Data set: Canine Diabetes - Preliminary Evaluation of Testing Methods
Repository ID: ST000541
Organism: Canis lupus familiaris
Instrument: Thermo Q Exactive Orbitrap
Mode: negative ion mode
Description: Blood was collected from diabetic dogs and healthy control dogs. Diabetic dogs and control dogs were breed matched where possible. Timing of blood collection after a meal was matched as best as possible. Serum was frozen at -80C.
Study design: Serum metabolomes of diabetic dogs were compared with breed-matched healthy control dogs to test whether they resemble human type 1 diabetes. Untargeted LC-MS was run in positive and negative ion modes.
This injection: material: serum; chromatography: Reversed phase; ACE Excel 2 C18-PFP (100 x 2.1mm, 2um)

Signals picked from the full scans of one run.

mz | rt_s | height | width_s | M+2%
88.965 | 335 | 2.3e5 | 5 | -
89.076 | 335 | 1.3e5 | 2 | -
221.068 | 337 | 1.2e5 | 7 | -
89.075 | 339 | 1.3e5 | 2 | -
88.899 | 339 | 1.1e5 | 2 | -
356.085 | 340 | 1.3e5 | 5 | -
89.077 | 340 | 8.9e4 | 1 | -
302.066 | 340 | 3.3e5 | 6 | -
304.063 | 340 | 1.1e5 | 6 | -
134.047 | 341 | 1.9e5 | 6 | -
88.899 | 342 | 1.0e5 | 1 | -
88.965 | 343 | 2.2e5 | 16 | -
89.075 | 344 | 1.1e5 | 3 | -
89.011 | 344 | 1.4e5 | 2 | -
117.056 | 345 | 4.9e5 | 6 | -
288.052 | 350 | 1.3e5 | 5 | -
92.007 | 351 | 1.7e5 | 8 | -
245.114 | 352 | 1.3e5 | 4 | -
89.075 | 354 | 1.1e5 | 2 | -
162.839 | 356 | 3.3e5 | 19 | -
160.842 | 357 | 3.7e5 | 17 | -
155.018 | 357 | 1.4e5 | 11 | -
273.145 | 357 | 1.2e5 | 2 | -
164.836 | 357 | 1.1e5 | 19 | -
247.013 | 357 | 1.4e5 | 5 | -
100.988 | 357 | 1.1e5 | 2 | -
161.046 | 358 | 9.5e4 | 7 | -
185.043 | 358 | 3.9e5 | 5 | -
229.033 | 358 | 1.3e5 | 5 | -
176.039 | 358 | 1.7e5 | 4 | 10
316.078 | 359 | 2.7e5 | 3 | -
131.035 | 360 | 2.1e5 | 5 | -
89.075 | 360 | 1.2e5 | 2 | -
75.008 | 361 | 1.7e5 | 32 | -
100.988 | 361 | 9.4e4 | 1 | -
92.025 | 361 | 1.4e5 | 13 | -
89.010 | 362 | 1.6e5 | 10 | -
92.025 | 363 | 1.4e5 | 1 | -
92.007 | 363 | 1.7e5 | 8 | -
313.097 | 364 | 1.5e5 | 2 | -
148.025 | 364 | 1.7e5 | 50 | -
92.007 | 365 | 1.7e5 | 5 | -
100.988 | 365 | 9.6e4 | 3 | -
201.015 | 366 | 9.7e4 | 40 | -
208.065 | 366 | 6.9e5 | 5 | -
379.051 | 366 | 5.1e5 | 3 | -
403.048 | 366 | 1.2e5 | 3 | -
441.021 | 366 | 9.4e4 | 3 | -
313.079 | 366 | 6.9e5 | 2 | -
397.031 | 366 | 3.8e5 | 3 | -
557.136 | 366 | 3.7e5 | 2 | 8
269.089 | 366 | 3.4e5 | 3 | -
625.154 | 366 | 2.1e5 | 2 | 6
381.067 | 366 | 1.9e5 | 2 | -
368.084 | 366 | 1.7e5 | 2 | -
365.051 | 366 | 1.5e5 | 3 | -
803.235 | 366 | 1.3e5 | 1 | -
311.063 | 366 | 1.2e5 | 2 | -
571.131 | 366 | 1.2e5 | 2 | 37
619.106 | 366 | 1.2e5 | 2 | -
135.031 | 367 | 7.2e5 | 2 | -
325.032 | 367 | 2.1e5 | 3 | -
92.025 | 367 | 1.6e5 | 4 | -
112.004 | 367 | 2.4e5 | 56 | -
372.116 | 367 | 1.7e5 | 2 | -
146.010 | 367 | 1.5e5 | 44 | -
155.010 | 367 | 1.0e5 | 40 | -
158.009 | 367 | 9.5e4 | 48 | -
127.999 | 367 | 9.3e4 | 35 | -
326.111 | 367 | 1.1e5 | 2 | -
146.961 | 369 | 3.0e5 | 199 | -
298.917 | 369 | 1.5e5 | 5 | -
190.928 | 369 | 2.9e5 | 130 | -
164.836 | 369 | 1.1e5 | 5 | -
92.025 | 369 | 1.8e5 | 4 | -
160.026 | 370 | 9.7e4 | 13 | -
89.010 | 370 | 1.3e5 | 3 | -
181.037 | 372 | 3.3e5 | 3 | -
277.086 | 372 | 2.2e5 | 3 | -
159.066 | 373 | 3.3e5 | 2 | -
92.007 | 373 | 1.7e5 | 4 | -
169.098 | 373 | 4.3e5 | 3 | -
142.087 | 373 | 3.4e5 | 3 | -
92.025 | 373 | 1.8e5 | 3 | -
132.030 | 373 | 1.7e5 | 77 | -
275.071 | 373 | 1.3e5 | 2 | -
162.023 | 373 | 1.1e5 | 2 | -
188.986 | 374 | 3.4e5 | 6 | -
97.004 | 374 | 2.6e5 | 5 | -
132.995 | 374 | 2.2e5 | 4 | -
170.092 | 374 | 2.8e5 | 4 | -
233.062 | 374 | 1.4e5 | 4 | -
142.015 | 374 | 1.1e5 | 46 | -
318.061 | 374 | 3.5e5 | 2 | 31
117.019 | 374 | 1.1e5 | 6 | -
294.030 | 374 | 6.5e5 | 4 | -
350.072 | 374 | 3.2e5 | 2 | -
231.992 | 375 | 2.5e5 | 4 | -
180.067 | 375 | 2.1e5 | 4 | -
138.031 | 375 | 2.1e5 | 36 | -
316.067 | 375 | 1.8e5 | 3 | -
300.047 | 375 | 1.6e5 | 5 | -
226.072 | 375 | 1.3e5 | 3 | -
210.972 | 375 | 1.2e5 | 4 | -
79.957 | 375 | 9.4e4 | 2 | -
220.000 | 375 | 6.8e5 | 4 | -
92.007 | 375 | 1.8e5 | 6 | -
187.036 | 375 | 1.1e5 | 43 | -
148.955 | 375 | 1.7e5 | 6 | -
114.020 | 375 | 2.9e5 | 85 | -
310.002 | 375 | 1.5e5 | 5 | -
79.957 | 375 | 9.7e4 | 2 | -
220.992 | 375 | 3.7e5 | 5 | -
286.984 | 375 | 2.4e5 | 5 | -
330.974 | 375 | 1.8e5 | 5 | -
221.941 | 375 | 1.4e5 | 7 | -
171.041 | 375 | 1.3e5 | 61 | -
362.017 | 375 | 1.2e5 | 5 | -
338.019 | 375 | 1.1e5 | 4 | -
144.030 | 375 | 1.1e5 | 62 | -
103.003 | 376 | 3.9e5 | 58 | -
118.015 | 376 | 2.1e5 | 91 | -
84.009 | 376 | 4.2e5 | 86 | -
217.989 | 377 | 2.7e5 | 5 | -
117.056 | 377 | 6.5e5 | 4 | -
89.075 | 377 | 9.8e4 | 1 | -
130.015 | 378 | 5.9e5 | 60 | -
475.109 | 378 | 1.4e5 | 2 | -
203.002 | 378 | 1.8e5 | 6 | -
88.899 | 378 | 9.1e4 | 2 | -
141.019 | 378 | 9.7e4 | 3 | -
315.083 | 379 | 2.5e5 | 2 | -
305.054 | 379 | 1.9e5 | 2 | 34
137.036 | 379 | 1.7e5 | 71 | -
359.073 | 379 | 9.8e4 | 2 | -
169.025 | 380 | 1.3e5 | 57 | -
368.071 | 381 | 6.0e5 | 2 | -
390.079 | 381 | 5.4e5 | 2 | 3
346.089 | 381 | 3.8e5 | 2 | -
412.061 | 381 | 2.5e5 | 2 | -
256.094 | 381 | 1.2e5 | 2 | -
174.023 | 381 | 9.1e4 | 3 | -
601.175 | 381 | 9.0e4 | 1 | -
92.007 | 382 | 1.7e5 | 6 | -
116.072 | 383 | 2.5e5 | 3 | -
159.077 | 383 | 2.9e5 | 3 | -
88.966 | 383 | 1.1e5 | 3 | -
210.077 | 384 | 6.9e5 | 2 | -
99.020 | 384 | 1.3e5 | 29 | -
89.010 | 384 | 1.1e5 | 15 | -
204.981 | 384 | 1.3e5 | 12 | -
89.024 | 385 | 6.9e5 | 3 | -
229.033 | 385 | 2.3e5 | 3 | -
92.007 | 386 | 1.7e5 | 3 | -
92.025 | 386 | 2.1e5 | 13 | -
454.157 | 389 | 2.9e5 | 2 | 6
103.015 | 389 | 1.5e5 | 91 | -
75.008 | 389 | 1.8e5 | 68 | -
102.019 | 389 | 1.3e5 | 82 | -
139.015 | 389 | 1.1e5 | 66 | -
98.024 | 389 | 2.2e5 | 90 | -
127.015 | 389 | 1.5e5 | 154 | -
99.020 | 389 | 1.5e5 | 16 | -
253.083 | 390 | 6.3e5 | 3 | -
190.051 | 390 | 6.0e5 | 2 | -
92.025 | 390 | 2.0e5 | 7 | -
337.035 | 390 | 1.1e5 | 2 | -
236.056 | 390 | 1.1e5 | 2 | -
209.093 | 390 | 9.1e4 | 2 | -
275.065 | 390 | 3.9e5 | 2 | -
157.025 | 390 | 1.6e5 | 70 | -
173.045 | 390 | 3.0e5 | 2 | -
158.082 | 391 | 9.9e4 | 3 | -
345.082 | 391 | 1.9e5 | 2 | -
299.077 | 391 | 1.4e5 | 2 | -
161.046 | 393 | 5.5e5 | 2 | -
156.067 | 394 | 1.0e5 | 15 | -
161.082 | 394 | 1.7e5 | 3 | -
96.969 | 395 | 4.6e5 | 196 | -
303.083 | 395 | 2.0e5 | 2 | -
92.025 | 395 | 1.9e5 | 1 | -
293.054 | 395 | 1.7e5 | 2 | 30
153.031 | 396 | 9.5e4 | 76 | -
131.035 | 397 | 9.4e4 | 4 | -
301.056 | 397 | 2.3e5 | 2 | -
165.023 | 397 | 1.6e5 | 5 | -
92.007 | 398 | 1.8e5 | 21 | -
142.087 | 398 | 6.0e5 | 3 | -
308.099 | 398 | 1.5e5 | 2 | -
286.091 | 398 | 1.4e5 | 2 | -
237.086 | 398 | 1.2e5 | 3 | -
205.072 | 399 | 9.2e4 | 2 | -
96.009 | 399 | 1.0e5 | 79 | -
92.025 | 399 | 2.2e5 | 14 | -
234.044 | 399 | 1.1e5 | 2 | -
149.028 | 401 | 3.5e5 | 3 | 6
281.089 | 401 | 1.0e5 | 2 | -
250.969 | 402 | 1.2e5 | 3 | -
327.094 | 404 | 4.0e5 | 2 | -
317.065 | 404 | 1.7e5 | 2 | 27
178.977 | 404 | 9.2e4 | 66 | -
130.087 | 404 | 1.4e5 | 2 | -
129.031 | 404 | 1.2e5 | 43 | -
225.088 | 404 | 3.5e5 | 3 | -
99.020 | 404 | 1.5e5 | 39 | -
365.135 | 404 | 1.4e5 | 2 | -
286.057 | 405 | 9.6e4 | 2 | -
343.089 | 405 | 9.3e4 | 2 | -
143.071 | 405 | 2.0e5 | 2 | -
168.067 | 406 | 8.9e4 | 2 | -
265.083 | 407 | 1.5e5 | 2 | -
261.985 | 408 | 1.2e5 | 2 | -
217.989 | 408 | 1.2e5 | 4 | -
286.984 | 408 | 2.2e5 | 3 | -
330.974 | 408 | 1.1e5 | 3 | -
187.109 | 408 | 9.9e4 | 2 | -
235.072 | 408 | 3.2e5 | 2 | -
330.094 | 409 | 2.4e5 | 2 | -
167.035 | 409 | 1.0e5 | 2 | -
284.089 | 409 | 3.1e5 | 2 | -
89.024 | 410 | 2.3e5 | 4 | -
229.156 | 410 | 1.2e5 | 2 | -
245.114 | 410 | 1.7e5 | 2 | -
157.051 | 410 | 2.4e5 | 3 | -
219.079 | 410 | 1.9e5 | 2 | -
290.034 | 411 | 1.8e5 | 2 | -
92.025 | 411 | 1.7e5 | 1 | -
115.076 | 411 | 1.0e5 | 4 | -
259.013 | 411 | 3.0e5 | 5 | -
187.014 | 411 | 1.9e5 | 5 | -
131.071 | 411 | 6.0e5 | 6 | -
265.030 | 411 | 1.5e5 | 4 | -
287.038 | 411 | 9.9e4 | 5 | -
288.018 | 412 | 2.3e5 | 4 | -
230.997 | 412 | 1.5e5 | 3 | -
159.066 | 412 | 1.3e5 | 7 | -
186.077 | 412 | 1.3e5 | 5 | -
370.144 | 412 | 1.3e5 | 2 | -
263.139 | 412 | 1.4e5 | 4 | -
123.020 | 412 | 1.3e5 | 91 | -
241.033 | 412 | 1.1e5 | 5 | -
182.046 | 413 | 1.1e5 | 3 | -
233.012 | 413 | 5.4e5 | 2 | 4
470.151 | 413 | 1.3e5 | 1 | -
448.144 | 413 | 1.0e5 | 2 | -
317.050 | 413 | 8.9e4 | 2 | -
129.031 | 413 | 1.0e5 | 29 | -
206.046 | 414 | 2.6e5 | 2 | -
92.007 | 414 | 1.9e5 | 8 | -
111.020 | 414 | 1.9e5 | 95 | -
219.077 | 414 | 2.2e5 | 3 | -
192.067 | 414 | 9.0e4 | 2 | -
141.031 | 415 | 3.1e5 | 91 | -
89.991 | 415 | 3.4e5 | 26 | -
127.040 | 415 | 1.3e5 | 3 | -
218.049 | 415 | 1.3e5 | 2 | -
92.025 | 416 | 1.9e5 | 24 | -
113.036 | 416 | 2.3e5 | 91 | -
260.129 | 416 | 1.0e5 | 2 | -
210.044 | 416 | 1.3e5 | 4 | -
174.056 | 417 | 5.8e5 | 2 | -
121.030 | 417 | 3.2e5 | 2 | -
249.038 | 417 | 1.5e5 | 2 | -
242.043 | 417 | 1.0e5 | 3 | -
108.020 | 417 | 1.2e5 | 69 | -
229.119 | 418 | 3.5e5 | 2 | -
163.043 | 418 | 3.3e5 | 2 | -
309.108 | 418 | 1.6e5 | 2 | -
308.117 | 418 | 2.2e5 | 2 | -
238.018 | 419 | 1.0e5 | 1 | -
92.007 | 419 | 1.8e5 | 2 | -
468.172 | 420 | 3.7e5 | 2 | -
279.098 | 420 | 1.4e5 | 2 | -
315.072 | 421 | 3.8e5 | 2 | -
307.076 | 421 | 1.2e5 | 2 | -
190.982 | 421 | 1.9e5 | 6 | -
380.098 | 422 | 1.1e5 | 2 | -
193.035 | 422 | 9.8e4 | 2 | -
310.116 | 422 | 3.1e5 | 2 | -
167.033 | 423 | 1.4e5 | 2 | -
116.035 | 423 | 1.3e5 | 116 | -
104.954 | 423 | 1.3e5 | 72 | -
205.017 | 423 | 9.7e4 | 3 | -
296.090 | 424 | 4.2e5 | 2 | 34
92.007 | 424 | 1.9e5 | 8 | -
304.914 | 424 | 1.0e5 | 63 | -
276.049 | 425 | 2.7e5 | 2 | -
275.089 | 425 | 2.7e5 | 2 | -
342.080 | 426 | 9.5e4 | 4 | -
226.070 | 426 | 1.9e5 | 2 | -
116.072 | 426 | 8.9e4 | 2 | -
238.018 | 426 | 3.3e5 | 2 | -
227.104 | 426 | 2.2e5 | 2 | -
233.012 | 427 | 2.6e5 | 3 | -
259.076 | 427 | 1.5e5 | 2 | -
162.023 | 427 | 1.4e5 | 2 | -
244.062 | 428 | 2.5e5 | 2 | -
359.098 | 428 | 2.2e5 | 2 | -
245.114 | 428 | 2.2e5 | 2 | -
313.093 | 428 | 2.0e5 | 2 | -
218.997 | 429 | 1.5e5 | 3 | -
107.025 | 429 | 1.5e5 | 86 | -
308.117 | 429 | 2.5e5 | 2 | -
303.029 | 429 | 1.1e5 | 3 | -
259.130 | 430 | 2.0e5 | 2 | -
175.097 | 430 | 1.1e5 | 2 | -
248.960 | 430 | 1.0e5 | 56 | -
204.981 | 430 | 4.7e5 | 3 | -
240.037 | 430 | 1.1e5 | 2 | -
167.038 | 430 | 9.0e4 | 3 | -
253.119 | 431 | 3.1e5 | 2 | -
254.013 | 431 | 3.6e5 | 2 | -
136.052 | 431 | 1.4e5 | 79 | -
127.051 | 431 | 1.0e5 | 86 | -
279.102 | 431 | 6.3e5 | 2 | 4
302.068 | 431 | 1.9e5 | 2 | -
233.012 | 432 | 3.4e5 | 3 | 4
229.156 | 432 | 1.9e5 | 2 | -
278.070 | 433 | 3.3e5 | 2 | 6
92.007 | 433 | 1.8e5 | 5 | -
245.114 | 433 | 1.1e5 | 2 | -
79.956 | 433 | 1.9e5 | 1 | -
219.087 | 434 | 2.9e5 | 2 | -
457.025 | 434 | 6.7e5 | 2 | 11
79.956 | 434 | 2.5e5 | 2 | -
152.047 | 434 | 2.0e5 | 81 | -
141.056 | 434 | 2.0e5 | 2 | -
480.101 | 434 | 1.8e5 | 2 | 14
276.973 | 434 | 1.5e5 | 3 | -
197.808 | 434 | 1.1e5 | 2 | -
158.847 | 434 | 1.1e5 | 2 | -
137.060 | 434 | 5.4e5 | 2 | -
346.975 | 434 | 4.9e5 | 3 | 6
328.995 | 434 | 3.9e5 | 3 | 8
435.042 | 434 | 1.8e5 | 2 | 13
452.069 | 434 | 1.1e5 | 2 | -
274.976 | 434 | 3.7e5 | 3 | -
157.051 | 434 | 1.4e5 | 2 | -
414.963 | 434 | 1.3e5 | 3 | -
261.007 | 435 | 2.7e5 | 3 | 4
352.992 | 435 | 2.5e5 | 3 | -
215.002 | 435 | 1.0e5 | 4 | -
125.900 | 435 | 1.6e5 | 9 | -
200.986 | 435 | 1.3e5 | 5 | -
123.902 | 435 | 2.5e5 | 10 | -
95.025 | 435 | 8.9e4 | 57 | -
136.863 | 436 | 5.3e5 | 7 | -
258.042 | 436 | 1.7e5 | 2 | -
230.997 | 436 | 1.2e5 | 3 | -
114.936 | 437 | 8.9e4 | 8 | -
166.924 | 437 | 1.5e5 | 62 | -
92.025 | 438 | 1.5e5 | 30 | -
143.035 | 439 | 1.8e5 | 2 | -
187.061 | 439 | 1.4e5 | 2 | -
143.071 | 439 | 1.2e5 | 2 | -
99.045 | 439 | 2.2e5 | 2 | -
308.966 | 439 | 2.1e5 | 7 | -
79.956 | 439 | 3.7e5 | 1 | -
96.960 | 439 | 9.5e4 | 41 | -
172.750 | 440 | 1.3e5 | 5 | -
157.050 | 440 | 1.2e5 | 3 | -
79.956 | 440 | 5.4e5 | 1 | -
238.018 | 440 | 2.8e5 | 1 | -
241.982 | 440 | 2.1e5 | 5 | -
433.128 | 440 | 1.1e5 | 2 | -
284.968 | 441 | 6.2e5 | 5 | -
188.986 | 441 | 3.0e5 | 5 | -
92.007 | 441 | 2.3e5 | 36 | -
346.939 | 441 | 9.7e4 | 5 | -
252.948 | 441 | 4.6e5 | 4 | 13
79.956 | 441 | 6.9e5 | 1 | -
303.952 | 441 | 1.1e5 | 3 | -
430.943 | 441 | 2.3e5 | 4 | -
370.937 | 441 | 2.2e5 | 6 | -
436.959 | 441 | 1.1e5 | 4 | -
180.041 | 441 | 9.5e4 | 72 | -
346.990 | 441 | 5.2e5 | 4 | -
230.949 | 441 | 4.1e5 | 6 | -
161.842 | 441 | 9.7e4 | 6 | -
199.805 | 442 | 7.1e5 | 2 | -
158.846 | 442 | 2.6e5 | 6 | -
173.229 | 442 | 2.1e5 | 5 | -
257.819 | 442 | 1.7e5 | 3 | -
201.802 | 442 | 1.7e5 | 3 | -
255.823 | 442 | 1.7e5 | 3 | -
393.050 | 442 | 1.6e5 | 4 | -
292.921 | 442 | 1.2e5 | 5 | -
232.946 | 442 | 1.7e5 | 7 | -
234.991 | 442 | 1.5e5 | 4 | -
318.921 | 442 | 1.4e5 | 5 | -
125.024 | 442 | 1.1e5 | 2 | -
242.974 | 442 | 1.0e5 | 5 | -
212.002 | 443 | 6.3e5 | 4 | -
172.756 | 443 | 1.2e5 | 4 | -
277.002 | 443 | 2.1e5 | 2 | -
436.146 | 443 | 1.3e5 | 2 | -
325.036 | 443 | 2.5e5 | 5 | -
387.006 | 443 | 9.2e4 | 4 | -
211.061 | 444 | 2.3e5 | 2 | -
365.136 | 445 | 9.7e4 | 2 | -
